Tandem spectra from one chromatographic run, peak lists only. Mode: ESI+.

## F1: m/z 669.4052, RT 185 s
m/z: 161.130 201.023 357.905 384.818 459.886 465.008 528.327 540.004 563.015 571.248 591.309 624.897 634.292 669.408
Relative intensity: 0.068 0.076 0.059 0.090 0.068 0.059 0.076 0.184 0.059 0.068 0.096 0.106 0.068 1.000

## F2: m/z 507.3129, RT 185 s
m/z: 83.021 133.087 160.047 206.091 223.052 292.851 302.681 324.905 334.940 364.843 444.900 461.247 504.264 507.313
Relative intensity: 0.075 0.091 0.098 0.073 0.086 0.075 0.080 0.083 0.086 0.065 0.067 0.101 0.109 1.000

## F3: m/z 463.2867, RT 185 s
m/z: 133.067 142.924 181.077 203.076 224.844 273.922 288.158 308.097 320.898 341.070 357.971 403.925 407.136 463.288
Relative intensity: 0.157 0.119 0.103 0.099 0.096 0.112 0.176 0.119 0.119 0.128 0.141 0.115 0.131 1.000

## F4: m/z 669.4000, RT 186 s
m/z: 143.053 252.911 283.903 312.856 372.990 396.942 418.983 496.197 512.180 531.876 562.029 587.476 649.221 669.400
Relative intensity: 0.092 0.089 0.098 0.080 0.071 0.082 0.087 0.073 0.078 0.071 0.089 0.089 0.126 1.000

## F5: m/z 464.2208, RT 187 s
m/z: 211.063 236.975 247.988 285.118 288.162 297.122 331.990 346.876 348.000 364.707 404.182 404.996 457.987 464.219
Relative intensity: 0.047 0.106 0.062 0.044 0.211 0.355 0.047 0.047 0.049 0.052 0.049 0.074 0.049 1.000

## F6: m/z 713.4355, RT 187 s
m/z: 84.079 384.827 481.118 507.912 509.162 514.956 528.211 564.788 597.801 601.990 611.221 668.870 711.412 713.431
Relative intensity: 0.117 0.064 0.056 0.059 0.061 0.064 0.066 0.066 0.081 0.066 0.064 0.064 0.147 1.000

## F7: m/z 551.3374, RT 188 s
m/z: 136.003 302.035 318.975 348.864 350.834 362.186 374.124 386.193 410.279 413.077 449.262 548.249 549.203 551.337
Relative intensity: 0.046 0.033 0.045 0.036 0.033 0.048 0.040 0.041 0.056 0.037 0.045 0.036 0.045 1.000

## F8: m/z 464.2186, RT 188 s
m/z: 189.050 269.123 280.922 285.121 289.161 297.124 299.134 350.879 377.012 378.856 402.225 407.183 412.290 464.215
Relative intensity: 0.122 0.122 0.128 0.134 0.147 0.137 0.094 0.147 0.106 0.100 0.116 0.100 0.169 1.000

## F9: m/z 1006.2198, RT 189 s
m/z: 311.004 381.182 403.211 530.883 643.026 644.016 644.986 645.026 656.407 712.789 786.653 916.532 971.849 993.858
Relative intensity: 0.147 0.091 0.107 0.130 0.104 1.000 0.104 0.156 0.091 0.195 0.094 0.107 0.088 0.124

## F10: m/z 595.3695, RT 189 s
m/z: 122.068 177.112 233.120 301.171 345.145 363.165 415.889 419.007 484.412 495.900 531.957 553.039 554.256 595.364
Relative intensity: 0.040 0.041 0.040 0.036 0.043 0.043 0.049 0.036 0.034 0.035 0.034 0.037 0.034 1.000

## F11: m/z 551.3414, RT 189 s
m/z: 83.022 175.037 327.161 349.232 350.892 355.090 357.232 373.165 388.478 388.826 502.903 530.422 549.325 551.339
Relative intensity: 0.094 0.139 0.068 0.082 0.127 0.065 0.074 0.071 0.102 0.099 0.085 0.085 0.113 1.000

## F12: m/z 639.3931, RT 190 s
m/z: 92.946 143.058 193.080 214.929 268.881 333.157 339.259 375.000 430.288 438.538 488.973 613.927 636.260 639.392
Relative intensity: 0.038 0.048 0.045 0.034 0.035 0.051 0.041 0.034 0.047 0.042 0.035 0.035 0.037 1.000

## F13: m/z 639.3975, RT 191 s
m/z: 130.067 145.097 175.032 263.166 308.911 323.166 330.799 412.277 430.295 431.299 448.309 466.314 637.350 639.393
Relative intensity: 0.037 0.035 0.033 0.036 0.033 0.034 0.037 0.060 0.050 0.065 0.065 0.055 0.123 1.000

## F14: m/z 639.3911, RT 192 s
m/z: 175.034 187.151 307.935 318.960 338.253 400.284 401.310 412.294 430.292 448.297 467.322 526.955 601.649 639.394
Relative intensity: 0.090 0.094 0.100 0.077 0.073 0.200 0.083 0.111 0.344 0.357 0.083 0.092 0.083 1.000

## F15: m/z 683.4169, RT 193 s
m/z: 83.021 148.003 212.923 308.991 342.823 423.202 468.140 573.774 574.840 588.864 598.889 639.938 681.420 683.418
Relative intensity: 0.045 0.069 0.046 0.045 0.044 0.048 0.053 0.042 0.056 0.038 0.063 0.045 0.044 1.000

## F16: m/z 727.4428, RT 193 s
m/z: 120.070 129.102 162.054 186.118 267.121 418.148 486.181 564.390 590.510 595.613 649.029 724.410 725.423 727.446
Relative intensity: 0.115 0.183 0.113 0.089 0.094 0.115 0.089 0.089 0.147 0.156 0.091 0.091 0.111 1.000

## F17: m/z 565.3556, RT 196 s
m/z: 83.022 227.178 292.896 319.234 350.226 355.263 381.033 388.307 423.911 440.176 523.991 544.003 551.313 565.351
Relative intensity: 0.054 0.061 0.063 0.067 0.065 0.129 0.071 0.063 0.058 0.079 0.073 0.056 0.065 1.000

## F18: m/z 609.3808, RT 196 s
m/z: 186.894 204.080 226.951 236.932 320.996 357.112 395.051 453.250 465.873 490.659 507.021 571.284 574.198 609.384
Relative intensity: 0.069 0.066 0.064 0.071 0.077 0.071 0.061 0.069 0.079 0.066 0.084 0.066 0.071 1.000

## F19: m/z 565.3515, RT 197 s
m/z: 135.116 172.115 280.916 355.264 387.213 401.151 419.234 433.028 444.728 481.230 485.890 496.942 504.131 565.351
Relative intensity: 0.064 0.068 0.066 0.191 0.072 0.076 0.066 0.080 0.070 0.072 0.090 0.062 0.064 1.000

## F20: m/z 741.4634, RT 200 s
m/z: 120.079 178.119 256.053 288.199 303.139 325.005 359.087 444.855 570.633 623.068 629.639 732.775 738.528 741.464
Relative intensity: 0.073 0.102 0.116 0.069 0.107 0.088 0.071 0.102 0.078 0.081 0.102 0.123 0.095 1.000

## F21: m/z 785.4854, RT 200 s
m/z: 84.044 142.937 230.148 261.113 280.832 383.320 488.047 502.984 566.050 659.077 683.136 720.717 724.375 785.488
Relative intensity: 0.078 0.076 0.068 0.072 0.089 0.066 0.074 0.097 0.076 0.095 0.070 0.082 0.078 1.000

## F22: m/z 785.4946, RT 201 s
m/z: 143.117 159.091 299.131 309.172 349.052 382.134 426.284 463.177 593.354 703.122 709.040 728.496 729.144 785.492
Relative intensity: 0.124 0.067 0.096 0.096 0.067 0.077 0.077 0.117 0.079 0.065 0.065 0.069 0.096 1.000

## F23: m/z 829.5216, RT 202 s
m/z: 185.167 187.148 213.159 215.141 219.153 228.133 245.129 328.222 343.206 344.206 427.280 465.765 686.429 788.424
Relative intensity: 0.062 0.110 0.064 0.136 0.070 0.091 0.058 0.142 1.000 0.264 0.105 0.059 0.094 0.056

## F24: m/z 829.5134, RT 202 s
m/z: 187.142 215.136 249.116 257.127 261.120 272.167 328.225 343.206 344.213 427.295 475.248 774.397 827.825 829.521
Relative intensity: 0.165 0.237 0.080 0.104 0.083 0.089 0.372 1.000 0.080 0.082 0.080 0.105 0.109 0.311

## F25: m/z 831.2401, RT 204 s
m/z: 129.065 187.142 211.100 215.139 254.154 291.849 328.221 329.223 343.207 401.745 574.371 685.612 829.046 829.436
Relative intensity: 0.157 0.333 0.144 0.544 0.165 0.147 0.526 0.165 1.000 0.123 0.144 0.141 0.165 0.141

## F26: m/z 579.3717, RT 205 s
m/z: 197.104 252.134 299.139 302.058 306.888 307.052 319.041 357.715 427.210 475.151 519.157 520.152 538.172 579.369
Relative intensity: 0.115 0.115 0.233 0.175 0.132 0.149 0.155 0.121 0.144 0.170 0.147 0.181 0.152 1.000

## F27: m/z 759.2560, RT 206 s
m/z: 253.074 271.082 279.053 285.071 315.075 431.171 475.160 476.166 519.154 520.157 537.163 538.170 755.476 756.486
Relative intensity: 0.271 0.090 0.083 0.076 0.141 0.187 0.240 0.068 1.000 0.357 0.320 0.140 0.299 0.130

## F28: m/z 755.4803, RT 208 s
m/z: 132.986 220.925 279.090 297.129 417.197 501.982 531.294 606.923 634.324 653.942 692.940 716.745 751.540 755.478
Relative intensity: 0.049 0.039 0.050 0.053 0.041 0.058 0.057 0.047 0.041 0.039 0.060 0.061 0.060 1.000

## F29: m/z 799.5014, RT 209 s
m/z: 86.095 282.140 284.828 372.172 431.875 528.849 693.196 718.424 779.749 792.445 792.689 796.710 797.162 799.503
Relative intensity: 0.096 0.067 0.081 0.067 0.065 0.067 0.073 0.067 0.077 0.130 0.069 0.096 0.106 1.000

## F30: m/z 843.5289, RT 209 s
m/z: 84.011 140.072 416.814 418.799 461.006 495.293 674.993 720.998 740.882 745.148 749.871 774.812 822.380 843.521
Relative intensity: 0.096 0.075 0.120 0.082 0.131 0.082 0.110 0.077 0.113 0.087 0.117 0.094 0.087 1.000

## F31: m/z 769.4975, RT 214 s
m/z: 142.932 244.046 271.105 281.058 295.970 393.775 417.344 510.893 645.790 714.230 717.526 729.685 767.323 769.491
Relative intensity: 0.052 0.049 0.049 0.053 0.056 0.045 0.049 0.046 0.045 0.046 0.076 0.049 0.046 1.000

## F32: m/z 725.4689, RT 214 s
m/z: 199.024 255.987 321.928 342.993 360.885 382.827 472.797 482.828 512.223 565.024 589.980 688.900 701.344 725.463
Relative intensity: 0.104 0.050 0.042 0.044 0.047 0.050 0.087 0.072 0.044 0.053 0.065 0.045 0.054 1.000

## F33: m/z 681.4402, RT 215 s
m/z: 145.107 299.143 333.272 429.055 429.110 429.157 436.212 563.072 600.308 600.546 619.164 621.241 623.927 681.442
Relative intensity: 0.089 0.271 0.077 0.074 0.071 0.120 0.071 0.079 0.084 0.115 0.077 0.069 0.077 1.000

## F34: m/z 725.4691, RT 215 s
m/z: 114.063 208.972 273.023 348.103 498.274 516.467 529.156 560.798 576.859 634.795 662.165 664.499 703.236 725.470
Relative intensity: 0.074 0.076 0.070 0.064 0.062 0.062 0.062 0.066 0.064 0.070 0.058 0.058 0.058 1.000

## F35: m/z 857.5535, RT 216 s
m/z: 196.139 204.083 236.995 241.082 505.298 536.999 573.177 592.717 594.884 662.854 734.593 755.366 767.957 857.543
Relative intensity: 0.079 0.069 0.077 0.102 0.069 0.087 0.077 0.077 0.069 0.075 0.083 0.075 0.069 1.000

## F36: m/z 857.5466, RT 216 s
m/z: 131.083 270.967 342.092 417.009 435.212 554.789 590.337 610.839 631.187 672.034 713.378 798.693 849.274 857.541
Relative intensity: 0.110 0.099 0.097 0.097 0.099 0.099 0.102 0.127 0.091 0.105 0.102 0.130 0.152 1.000

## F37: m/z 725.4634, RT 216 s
m/z: 131.076 229.095 274.980 382.709 427.322 442.814 448.844 475.005 584.686 600.153 652.704 685.071 723.460 725.460
Relative intensity: 0.094 0.094 0.096 0.076 0.081 0.079 0.076 0.081 0.089 0.079 0.123 0.076 0.111 1.000

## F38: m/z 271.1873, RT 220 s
m/z: 161.095 190.843 195.134 212.017 212.898 255.250 271.188
Relative intensity: 0.065 0.085 0.128 0.090 0.040 0.068 1.000

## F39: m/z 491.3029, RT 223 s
m/z: 131.068 135.083 138.092 147.102 248.885 261.150 375.158 384.078 434.987 447.274 475.161 488.407 489.306 491.303
Relative intensity: 0.097 0.089 0.100 0.097 0.106 0.117 0.089 0.092 0.092 0.092 0.100 0.100 0.217 1.000

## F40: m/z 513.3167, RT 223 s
m/z: 133.086 145.084 147.102 191.125 205.142 295.121 353.118 391.245 414.306 445.844 473.164 478.279 510.297 513.314
Relative intensity: 0.183 0.124 0.218 0.108 0.099 0.091 0.089 0.086 0.223 0.124 0.091 0.118 0.102 1.000

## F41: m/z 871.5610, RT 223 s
m/z: 242.922 310.163 411.029 413.177 440.235 477.148 649.277 669.040 704.921 757.245 766.344 768.929 824.260 871.565
Relative intensity: 0.071 0.130 0.081 0.092 0.079 0.065 0.065 0.073 0.063 0.065 0.075 0.081 0.067 1.000

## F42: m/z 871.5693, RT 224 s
m/z: 310.857 445.766 538.899 576.304 613.010 613.263 626.016 661.392 763.654 768.872 795.080 799.924 841.229 852.279
Relative intensity: 0.544 0.809 0.544 0.559 0.736 0.618 0.544 0.603 0.647 0.765 0.882 0.544 0.809 1.000

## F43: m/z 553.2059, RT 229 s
m/z: 147.100 183.104 209.125 221.000 263.182 331.162 338.202 377.170 435.266 469.177 487.193 492.076 494.574 553.201
Relative intensity: 0.086 0.094 0.103 0.122 0.086 0.089 0.108 0.792 0.083 0.111 0.086 0.092 0.106 1.000

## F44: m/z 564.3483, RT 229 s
m/z: 103.075 219.157 298.923 329.206 381.251 390.267 409.228 490.914 499.987 523.948 528.318 561.850 562.295 564.346
Relative intensity: 0.162 0.109 0.100 0.106 0.100 0.100 0.122 0.131 0.100 0.115 0.118 0.137 0.150 1.000

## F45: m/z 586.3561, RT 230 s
m/z: 103.075 147.109 158.086 191.128 293.698 319.127 392.314 417.955 465.260 506.713 565.192 583.253 584.240 586.364
Relative intensity: 0.131 0.106 0.109 0.113 0.106 0.109 0.093 0.102 0.161 0.102 0.111 0.122 0.104 1.000

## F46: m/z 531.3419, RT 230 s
m/z: 103.075 138.097 162.169 166.102 216.130 220.005 327.210 341.302 355.179 359.255 450.528 476.899 526.981 531.347
Relative intensity: 0.511 0.357 0.302 0.341 0.357 0.256 0.465 0.318 1.000 0.333 0.287 0.287 0.263 0.326

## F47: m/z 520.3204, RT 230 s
m/z: 89.061 99.988 109.099 133.087 161.085 165.097 191.123 348.194 379.186 443.275 463.219 486.779 512.968 520.323
Relative intensity: 0.089 0.091 0.068 0.142 0.078 0.074 0.072 0.070 0.080 0.088 0.082 0.082 0.068 1.000

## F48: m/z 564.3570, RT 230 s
m/z: 101.059 148.104 154.106 161.022 191.132 211.003 220.151 303.222 313.094 434.235 485.182 507.321 509.297 564.350
Relative intensity: 0.134 0.165 0.127 0.175 0.117 0.137 0.113 0.120 0.120 0.124 0.137 0.161 0.131 1.000

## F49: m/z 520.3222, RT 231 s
m/z: 89.059 115.110 118.092 148.102 177.038 233.001 245.118 283.017 333.224 415.213 493.962 513.565 518.331 520.320
Relative intensity: 0.192 0.065 0.069 0.067 0.088 0.095 0.072 0.082 0.091 0.082 0.067 0.082 0.088 1.000

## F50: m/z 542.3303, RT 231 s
m/z: 89.061 89.086 133.084 142.936 176.966 251.126 304.191 340.855 367.217 396.451 397.246 407.001 484.107 540.297
Relative intensity: 0.596 0.681 0.745 0.830 0.575 0.638 0.724 0.638 0.660 1.000 0.958 0.681 0.894 0.638

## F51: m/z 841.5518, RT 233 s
m/z: 184.068 329.228 336.882 404.766 557.194 683.793 724.861 750.939 756.791 777.990 801.652 825.327 836.734 841.544
Relative intensity: 0.083 0.117 0.073 0.088 0.091 0.075 0.078 0.088 0.109 0.078 0.086 0.078 0.132 1.000

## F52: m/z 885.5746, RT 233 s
m/z: 102.055 136.069 143.118 177.110 186.087 207.153 272.914 299.141 357.197 403.162 415.208 615.300 651.095 885.584
Relative intensity: 0.143 0.114 0.127 0.133 0.095 0.102 0.117 0.098 0.092 0.092 0.136 0.114 0.114 1.000

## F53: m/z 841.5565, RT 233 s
m/z: 83.021 246.950 343.199 373.211 454.857 500.935 564.825 648.187 735.856 752.986 785.072 800.634 806.006 841.552
Relative intensity: 0.079 0.057 0.054 0.054 0.079 0.064 0.064 0.081 0.076 0.061 0.096 0.079 0.079 1.000

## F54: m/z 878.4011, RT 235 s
m/z: 87.047 226.766 308.125 309.126 326.142 350.152 565.286 593.271 594.291 630.863 642.856 774.021 814.207 828.397
Relative intensity: 0.043 0.053 1.000 0.276 0.096 0.046 0.065 0.152 0.117 0.047 0.057 0.061 0.048 0.047

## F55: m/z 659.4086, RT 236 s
m/z: 89.060 133.083 147.100 198.098 249.163 308.207 386.917 435.334 450.334 480.998 581.358 623.316 656.845 659.407
Relative intensity: 0.112 0.108 0.186 0.108 0.155 0.115 0.108 0.112 0.122 0.112 0.122 0.115 0.162 1.000

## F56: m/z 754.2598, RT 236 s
m/z: 286.127 299.139 300.139 317.094 329.091 450.119 452.109 468.127 470.129 584.262 585.264 586.269 736.238 737.251
Relative intensity: 0.266 0.880 0.302 0.095 0.140 0.452 0.122 0.211 0.093 1.000 0.376 0.132 0.105 0.118

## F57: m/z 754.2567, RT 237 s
m/z: 284.017 286.127 287.131 299.138 300.141 438.111 450.121 451.114 468.131 471.121 540.150 584.270 585.259 586.279
Relative intensity: 0.114 0.302 0.084 1.000 0.162 0.126 0.244 0.136 0.152 0.080 0.080 0.671 0.132 0.090

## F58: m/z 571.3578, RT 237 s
m/z: 89.057 90.065 133.086 146.089 147.101 205.058 205.137 217.032 272.849 323.103 403.259 447.262 523.987 555.942
Relative intensity: 0.748 0.328 0.286 0.361 1.000 0.286 0.378 0.336 0.345 0.361 0.336 0.336 0.454 0.328

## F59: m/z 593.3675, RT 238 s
m/z: 133.085 246.030 308.122 311.132 367.208 408.893 420.314 496.936 510.087 520.394 530.285 557.847 590.843 593.364
Relative intensity: 0.123 0.112 0.191 0.107 0.090 0.090 0.120 0.096 0.087 0.107 0.098 0.087 0.101 1.000

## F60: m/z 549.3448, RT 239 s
m/z: 101.063 152.109 180.115 231.119 249.175 257.084 401.180 510.061 526.001 529.209 530.185 546.842 547.347 549.341
Relative intensity: 0.103 0.121 0.096 0.114 0.103 0.156 0.137 0.112 0.108 0.153 0.185 0.117 0.119 1.000

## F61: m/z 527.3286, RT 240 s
m/z: 114.953 147.099 148.104 154.110 177.119 180.104 205.143 255.194 440.908 444.213 455.031 513.268 524.327 527.330
Relative intensity: 0.091 0.136 0.071 0.065 0.071 0.064 0.062 0.071 0.088 0.072 0.084 0.074 0.071 1.000

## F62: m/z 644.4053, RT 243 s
m/z: 103.077 133.084 145.125 220.131 221.068 393.225 408.855 456.778 483.329 526.858 560.805 641.206 642.329 644.406
Relative intensity: 0.158 0.122 0.093 0.102 0.102 0.090 0.099 0.096 0.090 0.102 0.090 0.104 0.102 1.000

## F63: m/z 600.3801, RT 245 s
m/z: 133.087 147.099 153.099 161.116 165.104 182.080 189.128 263.191 293.137 310.906 311.191 404.312 558.026 600.376
Relative intensity: 0.073 0.077 0.064 0.052 0.058 0.047 0.049 0.061 0.046 0.049 0.049 0.046 0.052 1.000

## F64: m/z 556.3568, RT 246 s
m/z: 89.060 131.982 133.086 151.084 205.154 243.112 298.052 332.262 421.102 430.893 471.308 505.810 512.883 521.235
Relative intensity: 1.000 0.435 0.652 0.724 0.522 0.507 0.435 0.608 0.435 0.565 0.493 0.507 0.594 0.464

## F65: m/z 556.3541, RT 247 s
m/z: 104.084 132.076 173.020 364.019 366.162 375.007 413.081 437.271 445.006 470.728 506.970 513.144 553.392 556.348
Relative intensity: 0.080 0.062 0.074 0.085 0.069 0.069 0.087 0.100 0.078 0.078 0.067 0.112 0.076 1.000

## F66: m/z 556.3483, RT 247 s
m/z: 103.078 163.077 200.872 245.179 292.106 317.047 416.780 428.901 431.057 450.216 486.278 499.182 515.260 556.346
Relative intensity: 0.085 0.107 0.094 0.088 0.099 0.069 0.072 0.069 0.083 0.091 0.096 0.069 0.074 1.000

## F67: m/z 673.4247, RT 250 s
m/z: 89.058 117.075 133.083 273.118 350.762 372.015 442.288 508.790 512.168 518.594 557.312 625.049 652.153 673.423
Relative intensity: 0.071 0.076 0.091 0.079 0.074 0.079 0.091 0.118 0.076 0.086 0.076 0.106 0.074 1.000

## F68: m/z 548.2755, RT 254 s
m/z: 103.079 142.827 173.094 195.000 407.260 485.206 487.220 505.124 505.233 506.218 507.201 523.158 546.253 548.280
Relative intensity: 0.110 0.080 0.094 0.239 0.177 0.102 0.290 0.080 1.000 0.180 0.080 0.129 0.220 0.783

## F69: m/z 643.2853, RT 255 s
m/z: 103.076 133.090 159.134 171.113 187.115 264.084 265.013 283.012 461.203 505.029 563.331 578.536 618.403 643.292
Relative intensity: 0.306 0.290 0.290 0.306 0.290 0.387 0.298 0.500 0.314 0.323 0.298 0.339 0.460 1.000

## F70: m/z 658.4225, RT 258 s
m/z: 89.062 103.073 107.966 226.911 295.804 340.880 381.243 479.187 527.317 596.644 615.362 622.873 647.942 658.419
Relative intensity: 0.134 0.087 0.084 0.108 0.079 0.115 0.089 0.084 0.097 0.089 0.081 0.094 0.084 1.000

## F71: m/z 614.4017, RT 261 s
m/z: 103.037 156.983 183.126 187.130 254.950 309.120 374.883 434.877 457.303 505.277 519.313 554.638 578.360 614.395
Relative intensity: 0.088 0.072 0.072 0.082 0.074 0.084 0.082 0.074 0.094 0.074 0.082 0.104 0.090 1.000

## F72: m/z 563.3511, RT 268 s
m/z: 133.084 143.102 159.141 208.093 216.130 227.125 274.932 298.312 405.243 417.166 437.361 471.329 507.846 560.722
Relative intensity: 0.774 0.679 1.000 0.642 0.566 0.698 0.717 0.604 0.585 0.585 0.679 0.623 0.604 0.642

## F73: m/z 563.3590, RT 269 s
m/z: 101.096 104.078 117.091 133.084 227.892 235.082 335.210 373.074 384.863 426.251 491.282 492.845 527.902 563.356
Relative intensity: 0.147 0.091 0.115 0.138 0.094 0.112 0.091 0.106 0.097 0.097 0.103 0.124 0.097 1.000

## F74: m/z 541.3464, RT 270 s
m/z: 83.021 159.136 311.013 422.789 425.109 425.289 440.830 479.882 505.652 512.318 526.976 539.343 539.655 541.347
Relative intensity: 0.141 0.179 0.163 0.110 0.103 0.116 0.107 0.122 0.116 0.151 0.116 0.119 0.163 1.000

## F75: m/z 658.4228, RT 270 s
m/z: 89.061 99.080 103.075 116.118 133.084 177.108 376.200 506.971 515.334 523.133 524.336 636.353 643.588 658.419
Relative intensity: 0.121 0.124 0.136 0.103 0.154 0.106 0.127 0.106 0.100 0.121 0.103 0.127 0.109 1.000

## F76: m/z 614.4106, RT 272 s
m/z: 87.045 287.139 304.844 344.822 383.263 417.203 476.181 499.208 512.717 592.706 596.243 606.235 612.031 612.072
Relative intensity: 0.613 0.565 0.645 0.516 1.000 0.581 0.613 0.597 0.645 0.823 0.565 0.549 0.661 0.532

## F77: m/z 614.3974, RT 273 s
m/z: 132.075 145.118 149.013 177.111 203.159 215.147 259.168 281.200 493.101 520.615 523.213 596.132 612.141 614.400
Relative intensity: 0.108 0.222 0.097 0.103 0.108 0.149 0.108 0.132 0.116 0.119 0.100 0.132 0.100 1.000

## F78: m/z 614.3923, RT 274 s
m/z: 133.088 147.099 160.064 263.160 277.068 318.204 325.157 337.226 534.216 538.910 541.370 584.363 612.391 614.398
Relative intensity: 0.129 0.121 0.088 0.083 0.088 0.106 0.116 0.146 0.164 0.126 0.086 0.081 0.121 1.000

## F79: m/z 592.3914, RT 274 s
m/z: 120.055 133.087 163.072 165.103 177.111 258.846 266.161 279.096 306.179 317.203 319.773 469.102 469.284 589.033
Relative intensity: 0.750 0.727 0.864 0.795 0.773 1.000 0.841 0.818 0.750 0.773 0.727 0.705 0.750 0.932

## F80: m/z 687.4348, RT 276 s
m/z: 115.105 133.087 145.119 151.080 175.030 250.799 355.431 362.799 416.704 555.102 559.346 652.421 685.464 687.439
Relative intensity: 0.114 0.114 0.117 0.141 0.104 0.114 0.127 0.110 0.100 0.184 0.137 0.104 0.120 1.000

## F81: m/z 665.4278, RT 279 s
m/z: 103.078 160.139 166.100 173.153 177.115 238.165 251.981 268.958 281.176 319.224 607.989 662.964 663.461 665.421
Relative intensity: 0.232 0.101 0.099 0.133 0.101 0.151 0.110 0.101 0.154 0.107 0.107 0.128 0.145 1.000

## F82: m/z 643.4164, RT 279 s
m/z: 134.090 161.113 203.128 251.246 264.174 283.245 316.997 351.117 409.236 415.162 431.229 486.730 592.872 643.410
Relative intensity: 0.112 0.090 0.077 0.080 0.077 0.080 0.080 0.082 0.097 0.082 0.082 0.080 0.090 1.000

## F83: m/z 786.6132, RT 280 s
m/z: 163.034 171.066 184.043 184.070 237.141 447.828 478.715 484.159 744.014 750.705 782.290 782.520 783.485 784.006
Relative intensity: 0.076 0.076 0.081 1.000 0.076 0.078 0.074 0.088 0.076 0.088 0.154 0.141 0.083 0.101

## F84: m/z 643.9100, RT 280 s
m/z: 87.075 144.108 160.105 226.952 281.167 449.420 469.331 530.969 573.882 589.625 619.587 640.891 641.930 643.911
Relative intensity: 0.179 0.179 0.406 0.211 0.174 0.190 0.247 0.163 0.211 0.253 0.158 0.258 0.253 1.000

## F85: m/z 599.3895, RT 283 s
m/z: 80.948 101.093 244.169 313.159 314.159 321.831 366.207 393.040 403.231 436.821 457.182 461.155 515.249 599.385
Relative intensity: 0.091 0.105 0.110 0.196 0.086 0.138 0.091 0.098 0.084 0.093 0.098 0.122 0.091 1.000

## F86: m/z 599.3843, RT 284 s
m/z: 103.076 159.136 166.090 235.149 236.967 289.248 313.156 314.151 341.297 345.225 465.243 467.186 540.891 599.389
Relative intensity: 0.201 0.148 0.109 0.095 0.145 0.109 1.000 0.154 0.107 0.109 0.107 0.101 0.121 0.364

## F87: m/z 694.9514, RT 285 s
m/z: 119.086 147.100 165.087 172.111 243.919 266.165 349.250 373.211 599.079 643.400 647.235 692.409 692.443 694.954
Relative intensity: 0.241 0.329 0.476 0.295 0.335 0.255 0.268 0.329 0.443 0.235 0.241 0.228 0.275 1.000

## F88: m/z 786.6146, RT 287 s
m/z: 146.983 184.073 185.075 186.075 190.152 198.150 288.185 370.269 412.086 437.182 564.343 725.189 753.513 786.611
Relative intensity: 0.061 1.000 0.061 0.047 0.055 0.049 0.073 0.058 0.055 0.055 0.049 0.050 0.053 0.527

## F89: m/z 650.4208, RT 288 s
m/z: 325.226 327.207 338.991 341.692 421.464 457.721 483.296 484.746 499.155 515.665 529.331 535.334 563.333 650.420
Relative intensity: 0.094 0.109 0.097 0.100 0.109 0.126 0.121 0.088 0.097 0.091 0.126 0.106 0.094 1.000

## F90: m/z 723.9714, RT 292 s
m/z: 115.111 159.138 251.127 252.142 320.103 385.250 419.739 528.678 608.238 648.618 663.103 708.979 720.994 723.976
Relative intensity: 0.367 0.242 0.250 0.333 0.208 0.217 0.308 0.242 0.308 0.208 0.250 0.317 0.233 1.000

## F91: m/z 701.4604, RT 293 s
m/z: 133.082 208.134 268.817 375.193 402.202 409.227 422.203 545.192 585.364 602.550 633.259 644.006 651.534 699.779
Relative intensity: 0.303 0.273 0.354 0.343 0.283 0.283 0.293 0.374 0.323 0.354 0.333 1.000 0.313 0.636

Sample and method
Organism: Homo sapiens
MS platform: maXis
Title: DrugMetabolism
Tags: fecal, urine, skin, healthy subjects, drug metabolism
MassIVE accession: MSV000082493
